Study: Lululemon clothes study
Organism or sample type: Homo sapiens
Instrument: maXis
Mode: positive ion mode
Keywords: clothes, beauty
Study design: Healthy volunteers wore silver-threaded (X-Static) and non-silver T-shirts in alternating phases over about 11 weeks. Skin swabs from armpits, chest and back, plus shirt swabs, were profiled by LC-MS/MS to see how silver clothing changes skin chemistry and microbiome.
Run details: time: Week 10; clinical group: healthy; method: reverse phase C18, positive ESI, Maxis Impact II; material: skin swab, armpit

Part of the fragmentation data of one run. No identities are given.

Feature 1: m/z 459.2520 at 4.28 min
> 99.085 21
> 105.066 14
> 117.092 10
> 127.112 12
> 133.110 10
> 147.117 11
> 149.097 10
> 155.109 10
> 207.171 12
> 217.192 15
> 239.125 12
> 245.190 13
> 247.203 11
> 263.203 24
> 319.267 11
> 424.211 20
> 441.243 10
> 442.229 21
> 456.237 13
> 457.228 10
> 457.329 10
> 459.253 100

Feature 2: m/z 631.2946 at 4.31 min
> 95.050 7
> 99.051 7
> 125.105 8
> 152.049 8
> 164.080 8
> 175.090 7
> 211.080 7
> 217.112 7
> 252.095 7
> 265.077 8
> 280.055 7
> 327.116 9
> 382.170 7
> 383.081 7
> 383.159 8
> 384.208 7
> 392.189 7
> 399.332 8
> 446.165 7
> 599.363 7
> 629.344 10
> 631.295 100

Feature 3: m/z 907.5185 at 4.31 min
> 121.067 13
> 169.126 12
> 171.142 12
> 225.080 13
> 257.164 12
> 261.216 14
> 279.229 13
> 297.243 26
> 298.189 15
> 313.184 12
> 321.189 12
> 345.165 12
> 391.210 12
> 428.239 17
> 440.270 12
> 450.280 12
> 458.269 12
> 471.194 14
> 474.279 14
> 475.285 100
> 476.288 19
> 850.790 12

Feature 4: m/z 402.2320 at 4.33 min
> 85.030 33
> 85.043 29
> 95.085 30
> 107.085 22
> 131.092 29
> 135.107 22
> 163.151 30
> 178.134 21
> 183.142 22
> 196.139 25
> 198.110 21
> 217.139 24
> 226.121 29
> 238.114 26
> 239.206 24
> 323.219 75
> 348.214 22
> 357.178 26
> 384.131 22
> 385.217 36
> 400.239 29
> 400.306 100

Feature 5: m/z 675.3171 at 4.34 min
> 125.092 2
> 139.111 2
> 159.066 2
> 166.089 2
> 168.151 2
> 170.127 2
> 243.177 2
> 279.106 3
> 279.186 2
> 321.246 3
> 391.216 2
> 415.207 2
> 417.206 2
> 445.274 2
> 464.290 2
> 478.263 3
> 587.281 2
> 603.750 2
> 655.368 2
> 672.359 3
> 673.346 3
> 675.320 100

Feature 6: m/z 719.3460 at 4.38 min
> 133.064 3
> 136.121 3
> 152.062 3
> 155.038 3
> 173.083 5
> 218.101 3
> 301.115 3
> 308.231 4
> 316.249 5
> 389.213 3
> 391.204 3
> 471.310 3
> 491.743 3
> 533.249 3
> 586.310 3
> 657.595 5
> 698.370 4
> 703.411 4
> 716.967 4
> 717.286 3
> 717.325 6
> 719.347 100

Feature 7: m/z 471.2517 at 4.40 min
> 109.065 47
> 161.100 27
> 162.023 18
> 164.019 18
> 179.054 21
> 189.038 20
> 196.136 38
> 215.063 19
> 233.095 31
> 243.164 20
> 248.133 19
> 254.122 33
> 269.116 22
> 275.199 23
> 357.151 48
> 358.147 28
> 366.212 26
> 412.196 26
> 423.153 18
> 453.247 34
> 469.235 100
> 471.254 35

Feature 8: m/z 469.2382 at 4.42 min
> 93.069 31
> 111.084 19
> 154.129 19
> 159.113 18
> 160.092 21
> 162.023 25
> 172.120 18
> 189.034 21
> 198.079 19
> 233.098 29
> 267.118 18
> 285.170 19
> 293.138 21
> 295.184 19
> 357.144 59
> 359.194 21
> 366.206 19
> 370.143 21
> 433.264 18
> 467.191 25
> 467.246 53
> 469.235 100

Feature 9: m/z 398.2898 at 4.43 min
> 99.045 19
> 99.083 19
> 121.071 30
> 123.080 19
> 139.149 21
> 171.050 21
> 177.168 23
> 185.133 23
> 194.119 18
> 209.189 27
> 215.147 25
> 219.174 23
> 291.147 24
> 293.131 28
> 339.168 20
> 351.226 20
> 363.221 23
> 365.217 26
> 380.195 19
> 381.220 29
> 383.144 19
> 398.289 100

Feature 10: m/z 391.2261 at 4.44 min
> 116.006 19
> 127.077 19
> 144.011 25
> 162.022 59
> 164.019 19
> 165.087 19
> 195.174 100
> 205.096 26
> 210.132 20
> 233.121 19
> 273.182 17
> 288.208 19
> 298.186 26
> 371.244 21
> 373.183 19
> 374.206 46
> 375.205 23
> 376.209 18
> 389.188 24
> 389.236 25
> 389.242 24
> 391.228 52

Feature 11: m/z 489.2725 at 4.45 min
> 120.091 54
> 161.068 52
> 173.096 55
> 183.095 80
> 196.147 51
> 221.147 54
> 227.131 49
> 246.154 62
> 253.064 55
> 283.162 86
> 295.214 49
> 301.152 49
> 327.205 49
> 346.105 52
> 351.248 57
> 360.191 62
> 391.188 49
> 433.277 51
> 468.293 49
> 471.261 65
> 472.751 60
> 487.281 100

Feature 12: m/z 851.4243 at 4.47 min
> 101.053 16
> 155.063 13
> 156.073 14
> 165.092 16
> 186.123 12
> 257.149 14
> 282.139 13
> 283.185 13
> 329.225 12
> 340.269 13
> 343.188 14
> 417.159 13
> 431.943 13
> 432.332 13
> 451.234 18
> 451.268 12
> 501.289 14
> 524.261 14
> 611.234 14
> 668.279 13
> 697.346 15
> 851.426 100

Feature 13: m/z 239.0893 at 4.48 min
> 109.102 7
> 121.101 11
> 134.060 7
> 136.998 5
> 148.109 8
> 155.119 9
> 163.076 5
> 168.109 5
> 178.120 12
> 193.121 8
> 194.152 8
> 196.134 10
> 213.122 9
> 217.029 11
> 222.186 6
> 239.089 100

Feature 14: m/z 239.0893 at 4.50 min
> 91.055 19
> 105.033 11
> 105.068 28
> 107.049 21
> 123.080 20
> 125.096 21
> 139.026 17
> 159.081 14
> 163.072 26
> 163.117 21
> 164.080 16
> 165.087 17
> 166.119 8
> 193.080 21
> 195.102 21
> 198.222 15
> 220.106 15
> 222.184 18
> 225.032 20
> 227.137 13
> 237.269 15
> 239.087 100

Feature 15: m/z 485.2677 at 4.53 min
> 107.084 18
> 129.094 21
> 147.118 18
> 162.048 18
> 183.047 26
> 183.095 19
> 184.073 20
> 189.085 21
> 191.141 26
> 199.151 18
> 227.143 17
> 273.116 19
> 292.201 18
> 312.166 20
> 366.063 20
> 382.204 17
> 385.239 21
> 433.252 22
> 450.291 21
> 467.256 44
> 469.258 27
> 485.267 100

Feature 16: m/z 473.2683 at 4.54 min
> 93.071 10
> 99.080 12
> 116.015 23
> 145.102 25
> 162.022 26
> 179.043 10
> 184.066 10
> 213.116 12
> 231.209 11
> 241.193 18
> 248.249 10
> 277.216 19
> 295.222 10
> 359.168 13
> 368.220 12
> 370.236 12
> 439.218 10
> 453.254 12
> 455.263 17
> 456.244 11
> 471.252 11
> 473.266 100

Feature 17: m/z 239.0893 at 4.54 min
> 95.088 25
> 105.033 15
> 109.102 10
> 159.106 19
> 160.195 26
> 163.078 17
> 163.130 15
> 165.092 17
> 165.125 16
> 170.863 25
> 177.090 27
> 195.046 28
> 197.107 16
> 197.143 19
> 200.076 17
> 205.119 17
> 215.989 10
> 221.158 19
> 227.053 19
> 227.116 18
> 239.090 100

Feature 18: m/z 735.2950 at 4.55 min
> 131.045 6
> 163.076 7
> 184.077 11
> 185.073 6
> 195.099 8
> 195.130 6
> 199.134 6
> 220.085 6
> 229.128 7
> 259.091 6
> 269.083 7
> 330.262 6
> 337.190 6
> 375.170 6
> 381.122 9
> 396.249 7
> 493.139 6
> 509.233 7
> 551.304 7
> 572.342 6
> 732.392 6
> 735.289 100

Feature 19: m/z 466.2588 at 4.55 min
> 97.067 20
> 153.090 21
> 161.130 21
> 175.156 20
> 187.146 24
> 197.132 20
> 223.106 20
> 241.139 22
> 245.132 22
> 249.106 20
> 275.163 23
> 321.163 19
> 327.232 24
> 345.248 25
> 346.247 25
> 391.711 19
> 430.252 21
> 451.244 20
> 463.275 21
> 463.778 23
> 464.274 24
> 466.261 100

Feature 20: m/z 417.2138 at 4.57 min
> 102.064 16
> 109.101 27
> 155.070 28
> 155.110 22
> 159.023 18
> 161.157 17
> 173.082 38
> 182.054 16
> 183.880 18
> 217.108 26
> 227.129 26
> 229.143 22
> 245.140 37
> 277.212 20
> 327.198 18
> 345.153 21
> 399.204 18
> 399.237 19
> 400.249 16
> 415.272 19
> 415.327 49
> 417.216 100

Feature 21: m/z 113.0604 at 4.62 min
> 113.040 36
> 113.061 100

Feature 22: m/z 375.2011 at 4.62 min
> 97.103 9
> 113.009 7
> 113.060 100
> 114.066 7
> 121.104 7
> 175.111 6
> 176.112 7
> 177.170 9
> 185.106 7
> 189.080 8
> 206.156 6
> 212.173 6
> 255.159 7
> 261.094 10
> 297.208 7
> 309.173 7
> 339.205 7
> 339.271 7
> 341.236 14
> 358.253 8
> 373.245 7
> 373.281 8

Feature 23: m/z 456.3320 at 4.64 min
> 95.086 7
> 97.069 6
> 99.080 10
> 133.090 6
> 145.055 5
> 161.132 9
> 163.095 5
> 193.191 6
> 204.133 6
> 217.194 8
> 239.089 8
> 253.212 14
> 277.215 10
> 301.185 7
> 312.167 6
> 329.133 8
> 401.225 6
> 410.186 6
> 415.191 6
> 421.267 7
> 454.318 6
> 456.331 100

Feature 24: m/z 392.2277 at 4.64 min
> 103.079 15
> 111.077 18
> 113.061 100
> 121.063 16
> 173.114 17
> 175.080 13
> 184.071 14
> 186.058 12
> 189.034 14
> 207.135 18
> 227.126 19
> 241.141 13
> 245.135 12
> 257.148 13
> 265.175 14
> 269.142 13
> 308.704 15
> 333.152 13
> 340.226 16
> 354.290 16
> 377.271 28
> 392.230 31

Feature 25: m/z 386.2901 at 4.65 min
> 95.088 11
> 97.067 14
> 109.101 16
> 125.101 25
> 137.129 11
> 141.092 11
> 147.098 12
> 168.061 12
> 171.098 16
> 177.168 16
> 228.156 13
> 229.135 15
> 231.059 16
> 253.033 15
> 253.137 12
> 297.107 12
> 309.204 12
> 322.207 12
> 327.212 12
> 349.237 21
> 370.143 12
> 386.291 100

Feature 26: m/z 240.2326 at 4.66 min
> 95.088 3
> 95.960 2
> 109.032 4
> 123.120 3
> 161.132 2
> 163.077 4
> 165.164 3
> 183.173 4
> 193.119 6
> 199.070 3
> 221.157 6
> 223.065 2
> 240.233 100

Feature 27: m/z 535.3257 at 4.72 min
> 104.109 19
> 109.063 20
> 125.094 19
> 179.142 23
> 184.073 83
> 189.111 23
> 213.044 18
> 241.141 20
> 251.115 18
> 269.178 18
> 301.029 18
> 335.102 22
> 362.201 24
> 401.145 19
> 459.266 20
> 477.277 20
> 518.319 21
> 526.258 20
> 528.778 27
> 533.278 49
> 533.312 51
> 535.322 100

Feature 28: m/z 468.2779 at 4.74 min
> 147.118 21
> 169.104 19
> 171.116 23
> 199.146 20
> 227.130 56
> 295.237 22
> 321.256 21
> 329.250 30
> 330.245 26
> 339.263 28
> 414.302 86
> 415.306 48
> 432.312 74
> 433.315 55
> 442.266 19
> 444.279 24
> 450.320 28
> 451.280 24
> 452.240 22
> 453.248 25
> 466.320 45
> 468.278 100

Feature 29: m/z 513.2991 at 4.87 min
> 99.045 5
> 99.083 5
> 105.072 6
> 107.087 5
> 116.015 9
> 127.075 6
> 131.096 5
> 133.100 5
> 142.034 5
> 162.021 6
> 175.145 8
> 201.157 7
> 317.251 13
> 380.256 6
> 420.257 6
> 451.514 6
> 495.289 9
> 496.275 9
> 496.288 7
> 498.937 5
> 511.259 6
> 513.300 100

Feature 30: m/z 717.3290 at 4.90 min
> 145.109 2
> 156.073 2
> 205.090 2
> 217.144 2
> 227.107 2
> 247.143 2
> 277.169 2
> 317.129 2
> 323.029 2
> 344.181 2
> 383.232 2
> 385.258 2
> 407.173 2
> 413.187 2
> 448.712 2
> 473.194 3
> 602.032 2
> 713.376 2
> 713.467 2
> 714.316 3
> 715.337 2
> 717.328 100
